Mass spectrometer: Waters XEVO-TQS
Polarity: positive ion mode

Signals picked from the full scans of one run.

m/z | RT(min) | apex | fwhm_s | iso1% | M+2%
618.586 | 15.86 | 4.2e6 | 13 | - | -
845.427 | 15.86 | 4.0e6 | 19 | - | -
845.043 | 15.86 | 3.5e6 | 16 | - | -
839.475 | 15.86 | 3.3e6 | 13 | - | -
768.620 | 15.86 | 3.3e6 | 73 | - | -
768.300 | 15.86 | 3.1e6 | 63 | - | -
846.259 | 15.86 | 2.9e6 | 19 | - | -
845.747 | 15.86 | 2.8e6 | 16 | - | -
580.052 | 15.91 | 6.4e6 | 51 | - | -
580.116 | 15.91 | 6.3e6 | 47 | - | -
580.500 | 15.91 | 6.2e6 | 16 | - | -
550.224 | 15.91 | 6.1e6 | 60 | - | -
620.122 | 15.91 | 6.1e6 | 28 | - | -
620.314 | 15.91 | 5.9e6 | 16 | - | -
618.778 | 15.91 | 5.7e6 | 22 | - | -
580.564 | 15.91 | 5.4e6 | 54 | - | -
620.250 | 15.91 | 5.2e6 | 22 | - | -
620.186 | 15.91 | 5.2e6 | 25 | - | -
620.058 | 15.91 | 5.1e6 | 22 | - | -
550.160 | 15.91 | 4.8e6 | 35 | - | -
768.364 | 15.91 | 4.6e6 | 22 | - | -
549.968 | 15.91 | 4.4e6 | 28 | - | -
619.802 | 15.96 | 6.2e6 | 19 | - | -
619.866 | 15.96 | 5.8e6 | 22 | - | -
620.506 | 15.96 | 5.8e6 | 22 | - | -
620.570 | 15.96 | 5.8e6 | 13 | - | -
619.994 | 15.96 | 5.7e6 | 25 | - | -
620.442 | 15.96 | 5.7e6 | 25 | - | -
619.930 | 15.96 | 5.6e6 | 22 | - | -
620.378 | 15.96 | 5.4e6 | 22 | - | -
618.714 | 15.96 | 5.1e6 | 16 | - | -
794.607 | 15.96 | 3.4e6 | 16 | - | -
593.686 | 16.01 | 3.7e6 | 16 | - | -
550.287 | 16.07 | 5.7e6 | 63 | - | -
822.961 | 16.12 | 6.5e6 | 16 | - | -
823.537 | 16.12 | 6.3e6 | 41 | - | -
823.217 | 16.12 | 6.2e6 | 28 | - | -
796.783 | 16.12 | 6.1e6 | 16 | - | -
796.079 | 16.12 | 6.0e6 | 168 | - | -
797.423 | 16.12 | 6.0e6 | 13 | - | -
